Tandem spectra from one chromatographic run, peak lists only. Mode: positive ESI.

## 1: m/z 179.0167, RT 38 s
99.207 22
101.003 100
101.805 3
102.997 12
109.487 27
121.976 27
154.266 12

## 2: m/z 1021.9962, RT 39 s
175.044 43
393.309 37
638.732 39
750.965 29
752.706 56
775.288 30
789.081 32
943.992 100
944.991 67
967.536 22

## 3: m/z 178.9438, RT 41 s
98.938 35
101.002 100
103.937 28
117.985 23

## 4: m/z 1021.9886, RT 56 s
175.037 38
454.982 39
663.597 30
690.985 53
943.990 100
944.039 60
944.827 28
945.032 48
945.067 35
949.445 45

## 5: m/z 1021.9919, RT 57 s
541.074 24
660.975 27
691.216 32
703.737 21
808.957 25
846.796 23
943.989 100
944.626 14
944.996 47
946.909 45

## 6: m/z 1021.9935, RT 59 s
101.005 50
467.833 32
599.915 25
634.805 39
736.619 42
789.959 26
943.973 100
944.989 45
979.104 32
1008.978 24

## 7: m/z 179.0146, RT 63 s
101.002 100
113.987 33
134.939 34
162.968 35

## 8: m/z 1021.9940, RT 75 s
133.983 35
590.699 34
857.667 32
892.793 42
898.995 34
915.920 31
943.977 72
943.998 100
944.984 44
948.508 33

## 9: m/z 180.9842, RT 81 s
101.003 100
152.968 34
162.960 38
163.894 5

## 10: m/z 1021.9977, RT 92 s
561.748 30
673.683 50
727.647 39
727.749 51
732.999 35
943.980 100
944.036 33
944.728 58
945.014 29
945.059 32

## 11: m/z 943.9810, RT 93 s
199.869 5
340.843 45
400.204 24
495.719 27
667.700 22
681.689 32
683.753 28
812.209 28
941.881 18
943.990 100

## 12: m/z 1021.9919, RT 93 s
117.077 58
224.025 50
360.319 28
490.830 37
589.688 26
746.374 30
825.662 33
888.196 33
943.968 42
943.981 100

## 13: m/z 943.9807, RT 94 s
288.917 70
307.914 11
363.959 100
364.692 59
437.772 11
482.790 39
517.788 61
641.728 65
686.097 63
901.950 35

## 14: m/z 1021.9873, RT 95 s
101.001 34
107.964 35
554.802 37
575.678 33
748.686 28
766.721 28
790.065 21
943.990 100
944.949 34
945.016 35

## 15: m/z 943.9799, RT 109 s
133.981 41
295.097 39
430.375 34
442.981 45
470.835 30
489.918 47
522.859 41
554.855 34
653.663 37
943.993 100

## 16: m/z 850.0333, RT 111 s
325.247 42
381.833 46
576.716 45
603.714 30
675.944 30
684.930 38
807.741 52
807.910 31
808.000 100
808.978 40

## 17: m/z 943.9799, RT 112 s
107.973 38
185.075 11
232.977 4
375.409 31
378.918 31
463.946 31
643.046 31
775.975 30
797.855 26
943.979 100

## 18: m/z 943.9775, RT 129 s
345.214 77
408.817 100
426.452 94
499.986 65
567.845 62
631.704 58
664.663 60
749.078 56
752.410 63
768.320 56

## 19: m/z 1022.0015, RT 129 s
101.005 100
635.687 24
649.739 28
774.799 42
788.817 47
799.569 42
943.944 47
944.001 47
944.954 30
1005.964 51

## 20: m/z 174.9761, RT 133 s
122.904 33
138.954 41
140.953 31
156.971 32
174.979 100

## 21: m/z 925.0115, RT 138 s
321.933 6
324.931 6
342.920 6
565.970 14
677.987 10
789.999 15
790.986 7
922.008 100
923.011 40
925.025 7

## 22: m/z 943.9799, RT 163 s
107.968 40
474.798 28
500.926 27
545.750 21
631.809 17
664.689 35
704.813 8
844.607 32
935.191 7
943.967 100

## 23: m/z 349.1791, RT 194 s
130.950 30
139.041 45
156.011 48
160.980 32
175.158 38
198.866 10
227.053 40
298.784 41
304.852 38
349.183 100

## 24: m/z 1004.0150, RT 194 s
284.875 21
368.121 29
384.178 22
408.218 24
732.562 20
759.574 21
779.760 26
795.675 21
832.659 15
943.994 100

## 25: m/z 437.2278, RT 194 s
151.054 100
158.071 81
161.003 92
195.961 68
279.040 57
316.098 75
316.937 60
331.225 74
341.243 75
378.875 81

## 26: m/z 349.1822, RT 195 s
134.938 26
136.971 36
202.897 29
236.849 24
254.135 33
281.005 39
293.192 26
302.054 35
327.289 25
349.186 100

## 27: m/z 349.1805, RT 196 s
173.012 23
174.863 24
176.972 19
201.940 16
214.914 21
229.799 24
250.058 18
266.907 19
268.874 17
349.185 100

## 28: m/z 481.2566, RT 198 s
184.909 65
225.974 60
295.052 85
301.065 52
326.781 73
359.394 100
367.049 97
414.337 68
456.890 80
461.223 55

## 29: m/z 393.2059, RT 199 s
113.975 72
149.029 25
172.881 70
213.950 79
214.877 60
317.026 53
330.881 21
370.799 62
388.873 28
391.193 100

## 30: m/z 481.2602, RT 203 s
123.082 18
169.856 19
195.000 21
199.099 22
222.022 16
230.926 14
316.905 21
327.246 23
332.160 16
481.265 100

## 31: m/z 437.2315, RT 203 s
133.882 20
188.087 22
213.985 20
224.907 19
239.857 21
241.927 21
252.118 17
356.848 18
435.234 19
437.232 100

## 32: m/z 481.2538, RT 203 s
257.005 40
298.907 52
333.046 64
350.865 54
369.933 60
373.390 94
376.670 100
382.273 50
415.866 62
462.784 56

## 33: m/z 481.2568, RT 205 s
119.088 93
175.042 75
233.039 100
249.097 61
258.059 76
284.190 75
286.928 81
383.301 64
441.311 63
474.213 64

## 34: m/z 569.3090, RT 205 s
212.953 62
227.065 79
272.027 100
372.879 83
404.852 70
438.822 79
439.773 75
467.162 98
567.290 72
567.321 83

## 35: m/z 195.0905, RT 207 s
101.949 38
125.042 38
126.970 49
135.057 55
156.970 48
167.092 73
174.974 48
177.057 38
179.073 38
195.087 100

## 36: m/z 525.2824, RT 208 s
175.076 8
243.083 9
256.113 8
306.163 8
339.877 8
339.983 10
341.949 9
347.170 8
376.277 9
525.289 100

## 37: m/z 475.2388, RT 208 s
259.817 36
271.101 91
272.106 65
289.115 53
330.151 34
349.659 29
350.888 29
370.170 100
380.722 30
475.238 36

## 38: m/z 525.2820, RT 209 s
283.057 78
331.225 80
347.997 98
379.077 91
387.936 82
392.355 80
429.029 100
473.966 82
493.665 84
511.827 82

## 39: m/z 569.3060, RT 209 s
107.970 20
312.017 20
390.937 20
403.911 25
415.221 22
427.090 21
489.979 20
490.261 22
550.624 22
569.312 100

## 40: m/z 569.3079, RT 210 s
128.949 14
152.949 10
268.917 10
295.182 11
336.203 10
342.369 12
357.871 17
439.214 10
453.968 12
569.313 100

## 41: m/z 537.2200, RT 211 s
151.147 30
271.097 100
285.116 36
328.168 44
351.085 40
393.097 36
395.483 40
450.160 46
451.157 34
537.226 36

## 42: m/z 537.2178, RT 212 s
271.099 100
272.105 36
312.134 23
313.108 23
354.169 25
370.167 40
393.102 26
450.155 56
451.159 31
452.169 23

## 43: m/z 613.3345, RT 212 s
147.045 61
253.108 73
302.972 64
362.109 95
365.799 64
422.889 63
432.980 64
610.865 100
611.215 64
611.338 64

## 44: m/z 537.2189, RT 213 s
271.098 100
297.110 23
312.127 21
313.111 40
354.170 48
370.166 77
371.170 30
441.241 30
457.235 38
458.241 27

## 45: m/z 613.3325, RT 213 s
107.964 64
208.909 80
254.034 54
293.843 100
319.010 93
426.782 61
434.904 56
497.849 56
515.951 56
596.119 72

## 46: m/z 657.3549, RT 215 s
162.012 96
164.920 82
282.047 82
296.884 82
411.853 67
457.239 100
470.501 98
528.769 71
583.811 78
648.806 73

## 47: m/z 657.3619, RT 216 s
156.945 75
175.042 65
187.054 89
321.878 73
326.048 80
341.195 85
381.802 69
397.171 96
534.823 100
605.137 75

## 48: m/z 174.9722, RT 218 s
114.961 5
120.921 43
156.960 100
158.114 31
171.028 38

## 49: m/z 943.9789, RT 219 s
307.150 23
394.475 34
489.063 25
507.890 21
623.711 18
649.156 19
703.926 21
714.968 18
775.127 18
943.980 100

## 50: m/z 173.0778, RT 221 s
129.073 45
131.972 42
140.008 17
142.058 5
156.088 51
156.963 100

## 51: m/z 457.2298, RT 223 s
100.073 30
243.092 33
253.083 30
271.096 100
272.097 33
273.101 28
343.991 31
371.177 40
406.924 34
409.885 40

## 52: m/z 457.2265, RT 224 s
128.099 24
229.091 37
257.047 22
271.100 100
272.094 33
285.122 34
313.109 46
332.868 27
370.165 62
371.164 23

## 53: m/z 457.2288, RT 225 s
128.109 22
243.099 16
271.095 100
272.100 27
285.092 17
312.124 18
313.108 29
370.167 66
371.168 36
457.234 31

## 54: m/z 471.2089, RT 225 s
146.852 61
245.082 74
259.106 40
285.081 100
289.046 42
337.913 47
345.348 43
375.085 51
378.860 54
410.099 48

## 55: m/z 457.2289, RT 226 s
128.105 13
200.081 11
229.087 14
243.104 23
271.097 100
272.101 18
313.109 25
314.108 16
370.164 58
371.169 12

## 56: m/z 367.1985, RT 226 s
122.045 56
127.047 47
146.094 54
158.107 46
170.096 100
183.114 49
231.114 44
251.083 53
257.018 46
367.200 69

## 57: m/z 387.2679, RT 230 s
145.020 28
149.019 22
178.126 22
204.923 18
205.132 100
206.133 22
213.048 25
227.014 35
311.023 20
331.258 18

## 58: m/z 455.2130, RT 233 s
101.111 16
103.094 17
219.865 16
241.091 24
269.082 100
270.082 34
271.101 30
311.095 44
368.151 38
455.209 18

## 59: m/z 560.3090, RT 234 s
102.068 53
124.085 38
240.107 40
326.972 38
327.188 33
347.893 34
423.196 35
472.166 36
486.773 50
560.313 100

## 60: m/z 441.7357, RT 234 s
128.112 5
255.102 63
256.108 14
267.167 5
269.120 11
296.126 6
297.111 30
354.172 100
355.172 13
356.176 7

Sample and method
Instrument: maXis
Preparation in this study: Compounds diluted from 10 mM DMSO stock to 10 µM in methanol; Kinetex C18 column, 7 min water-acetonitrile gradient with 0.1% formic acid; maXis qTOF, positive ESI, data-dependent MS/MS.
Run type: standard
Method: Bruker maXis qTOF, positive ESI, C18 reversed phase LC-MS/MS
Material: natural product library compound MLS001049144
Project: NIH Natural Products Library
MassIVE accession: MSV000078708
